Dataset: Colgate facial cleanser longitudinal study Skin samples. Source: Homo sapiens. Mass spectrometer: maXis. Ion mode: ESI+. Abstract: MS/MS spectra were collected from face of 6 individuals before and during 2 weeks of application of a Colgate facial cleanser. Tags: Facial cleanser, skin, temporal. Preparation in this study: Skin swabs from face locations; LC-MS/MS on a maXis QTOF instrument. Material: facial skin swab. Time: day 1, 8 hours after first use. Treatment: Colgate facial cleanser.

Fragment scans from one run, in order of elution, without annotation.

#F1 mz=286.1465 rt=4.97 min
201.055: 100, 240.229: 39, 171.042: 26, 148.119: 17, 135.044: 15, 171.104: 15,
187.142: 15, 95.084: 14, 104.074: 12, 97.009: 12, 91.057: 11, 274.993: 10,
159.046: 10, 262.253: 9, 202.052: 9, 209.160: 9, 267.250: 9, 221.186: 9,
269.268: 9, 269.221: 8, 256.126: 8, 269.116: 7, 200.910: 7, 278.134: 7,
201.097: 6, 272.219: 5, 239.125: 3

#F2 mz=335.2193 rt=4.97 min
335.217: 100, 333.198: 22, 317.204: 16, 106.064: 10, 125.096: 10, 216.098: 9,
273.185: 9, 93.067: 8, 153.102: 8, 163.148: 8, 289.182: 8, 319.235: 8,
97.107: 7, 159.124: 7, 328.114: 7, 235.121: 6, 205.196: 6, 319.177: 6,
288.069: 6, 163.068: 6, 209.154: 6, 173.094: 6, 181.048: 6, 225.055: 5,
261.151: 5, 183.099: 5, 301.216: 3

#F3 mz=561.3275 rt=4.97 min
561.333: 100, 143.108: 70, 171.098: 65, 525.306: 51, 543.317: 49, 227.126: 46,
559.311: 46, 415.231: 39, 401.224: 38, 251.127: 37, 301.149: 35, 540.276: 32,
213.107: 30, 491.342: 30, 523.334: 30, 531.346: 30, 132.106: 30, 126.099: 29,
203.178: 28, 227.185: 26, 127.074: 26, 183.103: 26, 296.111: 26, 293.214: 25,
297.165: 25, 373.235: 25, 317.165: 24, 171.144: 24

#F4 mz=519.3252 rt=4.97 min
519.321: 100, 517.310: 29, 403.244: 24, 501.229: 15, 153.092: 14, 177.056: 13,
275.163: 12, 247.144: 10, 222.094: 10, 507.491: 9, 165.127: 9, 516.275: 9,
143.108: 9, 359.173: 9, 300.143: 8, 305.178: 8, 229.130: 8, 502.347: 8,
300.243: 8, 503.301: 8, 516.361: 8, 327.233: 8, 397.111: 8, 137.100: 8,
122.103: 8, 181.087: 8, 189.127: 8, 177.108: 7

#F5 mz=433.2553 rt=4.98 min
397.222: 100, 431.221: 97, 279.156: 88, 417.256: 84, 259.201: 82, 431.266: 82,
121.037: 75, 211.060: 72, 229.152: 69, 178.096: 68, 322.025: 67, 375.208: 67,
175.103: 66, 233.157: 66, 233.107: 64, 222.124: 63, 277.225: 63, 159.115: 60,
414.268: 60, 157.017: 59, 205.094: 59, 182.048: 58, 211.127: 57, 415.255: 57,
287.153: 56, 223.132: 55, 399.252: 55, 118.049: 54

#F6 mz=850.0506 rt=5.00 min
808.005: 100, 850.053: 41, 848.472: 16, 471.968: 16, 246.923: 13, 231.099: 13,
245.934: 13, 523.965: 13, 694.006: 12, 557.366: 12, 480.310: 12, 577.329: 12,
808.995: 11, 675.983: 11, 203.073: 11, 655.974: 10, 320.951: 10, 339.188: 10,
501.012: 10, 451.963: 10, 847.462: 10, 127.080: 10, 439.201: 10, 460.286: 10,
95.055: 9, 360.925: 9, 191.067: 9, 260.175: 9

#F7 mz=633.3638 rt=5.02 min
633.360: 100, 631.376: 78, 569.335: 56, 227.126: 51, 445.252: 48, 415.238: 47,
399.226: 39, 351.215: 39, 447.247: 38, 631.332: 38, 630.324: 37, 595.344: 35,
171.102: 32, 517.324: 32, 427.233: 31, 343.204: 31, 400.176: 29, 431.192: 29,
446.248: 29, 397.223: 28, 381.206: 26, 384.239: 26, 283.152: 26, 105.029: 25,
553.251: 25, 527.297: 23, 209.112: 23, 471.251: 23

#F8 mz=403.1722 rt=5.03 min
403.171: 100, 401.255: 15, 362.080: 14, 208.140: 14, 181.112: 12, 245.149: 12,
165.125: 11, 309.027: 11, 385.209: 11, 195.103: 11, 175.117: 11, 217.143: 10,
219.121: 10, 191.181: 10, 205.086: 9, 367.248: 9, 262.844: 9, 319.200: 8,
341.208: 8, 233.111: 8, 383.244: 8, 204.106: 8, 277.142: 7, 301.234: 7,
173.101: 7, 272.249: 7, 209.148: 6, 171.128: 6

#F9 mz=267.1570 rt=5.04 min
267.155: 100, 249.155: 12, 249.177: 10, 151.147: 9, 94.067: 8, 193.129: 8,
143.083: 7, 185.111: 7, 231.174: 7, 167.107: 7, 209.126: 6, 115.075: 6,
175.107: 6, 179.105: 5, 139.116: 5, 250.212: 5, 230.025: 5, 251.123: 5,
238.209: 4

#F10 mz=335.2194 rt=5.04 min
333.215: 100, 149.058: 42, 91.052: 36, 157.095: 32, 135.110: 31, 251.242: 30,
316.285: 28, 183.138: 28, 333.267: 26, 229.156: 25, 239.172: 25, 301.210: 24,
291.193: 22, 161.056: 22, 298.280: 22, 299.209: 22, 150.990: 21, 165.127: 20,
278.137: 20, 299.240: 20, 217.121: 19, 291.169: 18, 203.155: 18, 185.129: 17,
321.102: 17, 176.069: 16, 220.093: 15, 313.162: 15

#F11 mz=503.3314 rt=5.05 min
503.325: 100, 501.312: 81, 209.132: 18, 175.107: 17, 109.099: 16, 111.117: 16,
277.220: 16, 193.121: 15, 213.170: 15, 333.205: 14, 173.120: 14, 309.229: 14,
327.193: 14, 419.266: 13, 501.232: 13, 184.875: 12, 223.089: 12, 486.923: 12,
347.214: 12, 274.166: 12, 445.221: 12, 303.124: 11, 318.130: 11, 145.114: 11,
181.020: 11, 245.153: 11, 267.116: 11, 208.139: 11

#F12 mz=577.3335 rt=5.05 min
577.331: 100, 575.328: 80, 574.319: 23, 560.365: 22, 420.240: 20, 255.056: 19,
289.111: 19, 365.148: 18, 387.221: 18, 460.272: 17, 320.198: 17, 337.106: 17,
575.394: 17, 223.133: 16, 303.149: 16, 463.271: 16, 199.129: 16, 263.124: 15,
99.082: 15, 193.118: 14, 335.209: 14, 405.260: 14, 107.089: 14, 218.163: 14,
237.172: 14, 213.107: 14, 273.146: 14, 459.220: 14

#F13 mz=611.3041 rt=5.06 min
611.297: 100, 609.312: 18, 609.343: 16, 423.213: 16, 163.107: 14, 227.129: 11,
277.219: 10, 121.062: 9, 579.353: 9, 169.052: 9, 341.205: 8, 417.253: 8,
182.131: 7, 189.124: 7, 151.148: 7, 333.136: 7, 166.131: 7, 359.246: 7,
200.094: 6, 455.216: 6, 338.054: 6, 557.316: 6, 161.093: 6, 329.104: 6,
363.686: 6, 367.209: 6, 541.348: 6, 155.096: 6

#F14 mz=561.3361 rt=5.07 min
561.341: 100, 559.320: 47, 267.158: 21, 251.108: 18, 192.117: 14, 181.119: 13,
191.155: 12, 227.061: 11, 188.119: 11, 503.308: 11, 545.317: 11, 255.169: 11,
361.199: 11, 327.214: 10, 541.288: 10, 405.218: 10, 165.055: 10, 177.096: 10,
259.176: 10, 370.276: 10, 385.209: 10, 173.127: 9, 249.120: 9, 109.060: 9,
291.203: 9, 345.207: 9, 489.306: 9, 172.139: 9

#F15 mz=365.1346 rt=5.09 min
365.130: 100, 299.077: 13, 363.149: 12, 95.087: 12, 200.184: 12, 233.153: 12,
307.150: 11, 363.246: 11, 169.096: 11, 281.105: 9, 291.188: 8, 184.123: 8,
243.212: 8, 211.146: 8, 225.125: 8, 226.003: 8, 251.157: 7, 165.049: 7,
189.090: 7, 239.144: 7, 305.201: 7, 212.014: 6, 179.141: 6, 110.077: 5,
331.225: 5, 261.173: 5, 308.212: 5, 211.194: 5

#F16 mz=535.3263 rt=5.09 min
535.328: 100, 533.381: 76, 533.311: 74, 533.214: 74, 193.117: 51, 533.266: 30,
295.132: 28, 323.122: 27, 296.137: 26, 207.136: 25, 519.320: 25, 189.063: 23,
532.373: 23, 333.209: 23, 169.090: 21, 177.052: 21, 179.107: 21, 197.091: 20,
347.111: 20, 237.151: 19, 211.090: 18, 279.160: 17, 115.076: 17, 419.238: 17,
184.067: 16, 153.087: 16, 251.129: 16, 351.178: 16

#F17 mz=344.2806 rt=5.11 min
240.233: 100, 241.236: 31, 105.029: 16, 163.070: 14, 227.201: 14, 113.059: 13,
211.139: 12, 305.241: 11, 168.111: 11, 93.073: 11, 307.203: 10, 307.246: 10,
149.133: 9, 339.237: 9, 209.183: 9, 311.195: 8, 95.081: 8, 291.200: 8,
327.267: 7, 101.053: 7, 225.078: 5, 157.084: 5, 279.213: 5, 260.207: 3

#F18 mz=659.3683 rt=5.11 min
265.145: 100, 657.359: 90, 641.376: 55, 625.349: 47, 623.327: 43, 205.117: 42,
117.053: 42, 189.114: 41, 304.151: 40, 605.343: 40, 290.142: 39, 447.300: 39,
375.209: 38, 377.221: 38, 643.410: 36, 185.070: 35, 133.094: 34, 408.245: 34,
205.161: 34, 259.109: 34, 259.157: 34, 349.197: 34, 159.109: 33, 415.229: 33,
217.071: 32, 245.112: 32, 338.097: 32, 503.564: 32

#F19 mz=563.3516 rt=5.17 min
561.338: 100, 563.348: 97, 233.120: 24, 186.111: 22, 249.151: 20, 93.066: 19,
225.109: 18, 199.090: 18, 527.373: 17, 301.264: 16, 374.244: 16, 505.301: 15,
560.343: 15, 295.192: 15, 447.302: 15, 245.130: 15, 107.082: 14, 425.295: 14,
155.107: 14, 214.141: 14, 267.126: 14, 123.082: 14, 143.101: 14, 247.126: 14,
401.208: 14, 221.106: 13, 543.322: 13, 544.307: 13

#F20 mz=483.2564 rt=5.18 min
483.255: 100, 239.130: 10, 184.070: 8, 209.117: 7, 481.341: 6, 211.092: 6,
125.092: 6, 75.063: 5, 196.113: 5, 199.114: 5, 258.158: 5, 380.253: 5,
295.151: 5, 275.205: 4, 365.245: 4, 245.135: 4, 225.170: 4, 252.133: 4,
204.107: 4, 395.193: 4, 109.095: 4, 141.092: 4, 253.134: 4, 380.298: 4,
315.181: 4, 296.152: 4, 97.102: 4, 351.153: 4

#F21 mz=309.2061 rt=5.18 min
291.192: 100, 309.202: 57, 292.195: 34, 193.121: 20, 123.077: 15, 293.235: 14,
109.063: 13, 139.111: 13, 137.100: 13, 229.134: 12, 166.163: 11, 175.150: 11,
269.099: 11, 235.201: 10, 263.190: 10, 121.100: 10, 251.201: 10, 265.172: 10,
307.225: 10, 177.001: 9, 157.097: 9, 189.014: 8, 227.049: 8, 291.237: 7,
274.205: 7, 275.206: 7, 307.194: 7, 197.122: 6

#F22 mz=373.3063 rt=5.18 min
254.250: 100, 373.311: 62, 268.263: 27, 163.111: 16, 93.071: 15, 165.123: 15,
111.079: 12, 106.038: 10, 123.110: 10, 199.133: 10, 255.254: 10, 211.169: 10,
371.232: 9, 240.228: 8, 265.224: 8, 263.080: 8, 290.217: 8, 355.192: 7,
194.099: 7, 201.142: 7, 276.209: 7, 279.224: 7, 295.186: 7, 109.099: 7,
219.099: 6, 321.243: 6, 209.053: 6, 357.247: 5

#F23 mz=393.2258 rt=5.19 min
393.223: 100, 207.139: 25, 223.129: 21, 391.243: 19, 95.089: 17, 187.119: 17,
377.280: 16, 225.107: 16, 153.055: 15, 391.207: 15, 309.125: 15, 141.053: 13,
355.280: 13, 303.180: 12, 171.119: 12, 156.105: 12, 303.052: 12, 128.109: 11,
199.115: 11, 293.188: 11, 113.128: 11, 139.107: 11, 321.135: 10, 207.098: 10,
275.158: 10, 203.141: 10, 336.204: 10, 322.230: 10

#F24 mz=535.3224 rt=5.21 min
535.326: 100, 533.307: 83, 533.351: 44, 533.264: 42, 533.386: 38, 111.044: 36,
265.189: 26, 118.087: 26, 123.042: 25, 158.113: 23, 175.112: 23, 361.247: 22,
273.181: 22, 277.178: 22, 124.088: 21, 250.234: 20, 185.098: 20, 212.110: 19,
225.138: 19, 293.171: 19, 166.080: 18, 307.186: 18, 515.342: 18, 223.131: 18,
195.167: 18, 251.137: 18, 416.203: 18, 245.136: 18

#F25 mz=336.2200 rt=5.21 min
313.074: 100, 185.134: 85, 248.153: 85, 293.135: 80, 334.189: 73, 202.169: 68,
282.080: 66, 199.152: 65, 247.163: 65, 320.231: 63, 205.048: 62, 308.188: 61,
204.142: 53, 334.292: 51, 215.136: 47, 289.205: 40, 333.220: 32, 319.225: 22

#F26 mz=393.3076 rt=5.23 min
393.312: 100, 335.303: 19, 290.253: 14, 268.269: 9, 107.086: 7, 291.242: 6,
212.205: 6, 321.260: 6, 180.112: 6, 269.291: 6, 109.105: 5, 95.051: 5,
163.118: 5, 149.027: 5, 247.171: 5, 377.234: 5, 164.106: 4, 291.265: 4,
126.045: 4, 226.111: 4, 254.192: 4, 336.294: 4, 377.288: 4, 375.256: 4,
391.183: 4, 179.113: 4, 330.175: 4, 373.246: 4

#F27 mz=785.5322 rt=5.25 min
268.263: 100, 371.327: 88, 372.334: 31, 269.270: 26, 373.329: 6, 270.276: 3,
280.145: 3, 125.099: 3, 385.182: 3, 270.249: 3, 278.159: 2, 289.074: 2,
308.170: 2, 337.198: 2, 147.130: 2, 293.223: 2, 249.139: 2, 438.214: 2,
457.270: 2, 443.292: 2

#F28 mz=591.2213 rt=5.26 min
137.061: 100, 149.097: 100, 327.162: 87, 121.104: 79, 588.391: 73, 167.108: 72,
194.103: 65, 134.103: 59, 248.066: 58, 278.213: 57, 231.142: 57, 335.191: 55,
190.131: 53, 164.123: 52, 165.093: 52, 277.215: 52, 213.167: 51, 137.098: 50,
193.170: 50, 588.335: 50, 243.096: 50, 161.064: 49, 263.130: 49, 297.232: 48,
328.173: 48, 522.272: 47, 83.049: 46, 125.097: 46

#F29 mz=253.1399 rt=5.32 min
253.138: 100, 177.131: 15, 235.142: 13, 199.169: 5, 93.066: 5, 235.081: 4,
185.157: 3, 207.223: 2

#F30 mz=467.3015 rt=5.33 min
465.281: 100, 203.107: 99, 207.061: 52, 167.067: 45, 95.084: 43, 161.129: 40,
159.115: 37, 219.103: 37, 449.321: 34, 213.168: 33, 220.112: 33, 221.142: 31,
154.100: 31, 271.171: 29, 205.187: 28, 247.063: 27, 387.280: 25, 433.334: 25,
166.087: 25, 283.157: 25, 447.337: 25, 123.078: 24, 162.068: 24, 447.274: 24,
178.098: 23, 182.116: 23, 189.115: 23, 202.094: 22

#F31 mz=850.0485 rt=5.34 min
807.998: 100, 850.039: 46, 675.982: 30, 808.997: 21, 543.966: 12, 245.946: 10,
848.480: 9, 299.167: 8, 693.985: 7, 544.962: 7, 847.503: 6, 655.970: 6,
317.942: 6, 337.947: 6, 695.990: 5, 431.959: 5, 583.954: 5, 289.120: 5,
427.235: 5, 656.958: 5, 507.248: 5, 573.334: 5, 563.382: 5, 227.135: 5,
267.162: 5, 547.298: 5, 689.896: 5, 429.953: 5

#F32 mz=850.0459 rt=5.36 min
808.007: 100, 850.048: 43, 809.002: 21, 299.165: 17, 675.985: 11, 236.965: 7,
543.973: 7, 695.987: 5, 656.004: 5, 563.970: 5, 411.938: 5, 245.935: 5,
523.974: 5, 339.937: 5, 471.972: 4, 847.404: 4, 809.994: 4, 248.924: 4,
348.978: 3, 293.198: 3, 367.219: 3, 217.129: 3, 203.142: 3, 243.122: 3,
245.136: 3, 291.216: 3, 211.105: 3, 318.081: 3

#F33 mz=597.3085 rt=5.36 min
337.273: 100, 321.152: 34, 338.273: 27, 173.134: 20, 322.153: 15, 577.409: 14,
595.301: 12, 263.236: 11, 595.340: 9, 127.037: 8, 253.158: 8, 277.217: 8,
188.111: 7, 393.277: 7, 580.287: 7, 162.136: 7, 190.127: 7, 227.167: 7,
101.063: 7, 127.070: 7, 385.240: 7, 190.157: 7, 126.100: 7, 139.078: 7,
165.090: 7, 167.106: 7, 224.156: 7, 339.146: 7

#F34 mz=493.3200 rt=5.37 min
184.073: 100, 491.298: 89, 143.105: 70, 459.312: 50, 290.174: 46, 476.328: 46,
491.262: 45, 133.098: 36, 155.104: 36, 475.294: 34, 123.116: 30, 400.233: 28,
477.338: 28, 385.187: 27, 163.146: 27, 165.086: 27, 202.101: 27, 205.129: 27,
294.219: 26, 175.151: 26, 182.120: 26, 109.102: 25, 291.095: 25, 351.163: 24,
247.171: 24, 223.137: 24, 275.159: 24, 199.122: 23

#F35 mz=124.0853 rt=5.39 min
124.086: 100, 115.960: 25

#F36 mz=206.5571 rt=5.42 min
105.035: 100, 197.008: 36, 189.127: 35, 204.054: 22, 149.099: 21, 179.009: 18,
160.989: 15, 190.124: 12, 106.038: 11, 153.988: 6

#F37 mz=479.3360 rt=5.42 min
461.326: 100, 477.288: 87, 183.104: 72, 277.177: 71, 479.337: 59, 306.287: 57,
267.156: 54, 295.200: 51, 108.091: 50, 443.310: 50, 109.067: 47, 99.087: 46,
311.164: 45, 222.098: 45, 291.178: 45, 101.060: 44, 293.207: 44, 335.180: 44,
110.104: 43, 121.099: 43, 141.052: 43, 385.279: 43, 134.111: 41, 445.274: 41,
163.076: 41, 191.105: 40, 297.201: 40, 477.355: 40

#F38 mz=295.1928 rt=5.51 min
293.214: 100, 193.124: 33, 277.216: 31, 95.084: 27, 131.088: 25, 277.182: 23,
177.132: 23, 151.141: 22, 125.099: 19, 85.098: 19, 207.101: 19, 235.192: 18,
217.201: 18, 229.162: 16, 227.049: 16, 105.066: 15, 205.152: 15, 235.162: 14,
173.126: 14, 194.126: 13, 259.148: 13, 167.127: 12, 239.122: 12, 256.235: 12,
237.218: 11, 99.081: 11, 150.100: 11, 237.072: 11

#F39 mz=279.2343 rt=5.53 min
279.235: 100, 141.090: 69, 203.179: 65, 95.090: 62, 261.211: 52, 133.105: 46,
155.111: 46, 191.175: 44, 107.079: 43, 81.070: 42, 243.209: 41, 187.147: 40,
109.095: 39, 277.172: 37, 161.128: 35, 191.154: 35, 179.139: 32, 244.230: 30,
99.042: 29, 113.096: 29, 101.054: 28, 254.147: 28, 95.046: 25, 173.127: 24,
205.167: 24, 188.151: 24, 203.108: 24, 205.135: 24

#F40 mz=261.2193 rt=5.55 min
243.212: 100, 161.132: 48, 218.146: 45, 187.153: 43, 135.112: 35, 109.100: 32,
219.220: 32, 191.140: 29, 259.067: 24, 203.190: 21, 244.212: 15

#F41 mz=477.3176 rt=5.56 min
337.276: 100, 439.284: 34, 226.127: 31, 163.076: 31, 399.300: 30, 475.284: 23,
231.171: 22, 193.150: 21, 191.031: 19, 109.065: 19, 133.072: 18, 189.105: 18,
351.152: 17, 359.227: 17, 85.067: 17, 107.051: 17, 119.083: 16, 369.166: 16,
461.314: 16, 305.175: 16, 223.162: 16, 299.196: 16, 219.120: 15, 176.079: 15,
214.129: 14, 233.126: 14, 271.208: 14, 333.323: 14

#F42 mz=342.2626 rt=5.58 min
106.047: 100, 240.239: 98, 179.112: 44, 240.202: 43, 88.034: 39, 299.166: 38,
163.069: 37, 220.223: 34, 83.089: 31, 108.079: 31, 303.192: 30, 244.199: 29,
324.245: 29, 291.123: 26, 205.116: 25, 201.138: 24, 325.211: 24, 213.174: 23,
95.082: 23, 287.244: 23, 126.101: 23, 151.150: 23, 182.088: 20, 267.155: 20,
211.131: 20, 175.144: 19, 219.217: 19, 325.277: 19

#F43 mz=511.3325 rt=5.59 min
511.331: 100, 509.310: 18, 93.070: 15, 115.055: 14, 203.181: 13, 493.334: 13,
118.088: 12, 493.297: 11, 353.262: 11, 509.274: 11, 227.160: 10, 85.062: 10,
125.096: 10, 238.148: 10, 473.248: 9, 221.055: 9, 249.186: 9, 152.082: 9,
460.311: 9, 173.074: 9, 177.085: 9, 107.082: 9, 183.140: 9, 251.171: 9,
99.039: 9, 336.225: 9, 385.243: 9, 215.179: 8

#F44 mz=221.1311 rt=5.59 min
221.131: 100, 143.080: 8, 194.096: 3

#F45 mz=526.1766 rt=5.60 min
99.047: 100, 144.122: 70, 233.208: 69, 523.317: 59, 210.170: 57, 337.222: 54,
163.115: 53, 125.104: 52, 317.154: 49, 317.243: 49, 213.107: 49, 261.159: 48,
175.153: 46, 505.328: 46, 209.119: 46, 143.082: 44, 293.175: 44, 273.248: 43,
317.197: 43, 149.134: 42, 195.073: 42, 383.196: 42, 197.109: 41, 211.178: 41,
223.154: 41, 493.350: 41, 217.143: 40, 424.127: 40

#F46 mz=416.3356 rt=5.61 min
416.330: 100, 308.151: 13, 145.045: 12, 119.085: 11, 95.088: 10, 399.246: 10,
85.032: 10, 372.283: 10, 107.088: 9, 401.264: 9, 307.144: 8, 149.129: 8,
277.224: 8, 113.065: 8, 187.147: 8, 318.251: 7, 137.091: 7, 381.249: 7,
155.108: 6, 159.120: 6, 289.132: 6, 203.116: 6, 193.120: 6, 247.082: 6,
197.122: 6, 311.101: 6, 399.217: 5, 317.168: 5

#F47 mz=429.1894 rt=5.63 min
349.251: 100, 331.159: 91, 184.074: 86, 295.216: 80, 107.047: 74, 393.253: 73,
188.982: 71, 167.118: 70, 142.938: 69, 135.126: 68, 192.137: 68, 324.319: 68,
237.179: 65, 263.164: 65, 149.124: 63, 294.220: 62, 211.120: 61, 427.285: 61,
227.039: 59, 249.189: 59, 286.279: 59, 257.187: 58, 427.351: 58, 175.048: 57,
411.331: 55, 235.113: 54, 195.130: 53, 369.248: 53

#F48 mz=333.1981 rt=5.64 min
333.201: 100, 149.053: 14, 125.090: 13, 109.104: 13, 153.058: 11, 247.141: 11,
315.283: 10, 331.197: 10, 227.022: 10, 223.102: 10, 97.062: 9, 331.284: 9,
82.071: 8, 331.171: 8, 227.146: 8, 302.995: 7, 204.113: 7, 222.040: 7,
234.182: 6, 223.065: 5, 179.099: 5, 205.046: 3

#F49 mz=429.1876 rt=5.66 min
429.192: 100, 349.299: 38, 133.086: 17, 195.124: 12, 95.045: 9, 111.086: 9,
177.112: 9, 301.190: 8, 95.086: 7, 301.155: 7, 299.164: 7, 349.214: 7,
83.040: 7, 371.246: 7, 91.066: 6, 241.147: 6, 359.301: 6, 145.095: 6,
287.189: 6, 252.175: 6, 426.237: 6, 427.349: 5, 125.100: 5, 302.090: 5,
243.219: 5, 267.215: 5, 427.260: 5, 191.141: 5

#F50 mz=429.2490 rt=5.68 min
349.291: 100, 350.297: 18, 195.122: 14, 133.087: 4, 351.305: 4, 155.175: 4,
324.248: 4, 89.063: 3, 177.103: 3, 118.095: 3, 121.070: 3, 259.182: 3,
367.174: 3, 178.114: 2, 218.205: 2, 143.117: 2, 275.082: 2, 290.207: 2,
309.149: 2, 369.252: 2, 191.173: 2, 125.092: 2, 144.074: 2, 162.095: 2,
185.123: 2, 243.226: 2

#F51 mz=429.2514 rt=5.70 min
349.294: 100, 350.298: 22, 195.123: 14, 133.085: 6, 367.143: 5, 243.228: 4,
177.119: 3, 183.109: 2, 196.131: 2, 212.173: 2, 365.219: 2, 207.154: 2,
89.056: 2
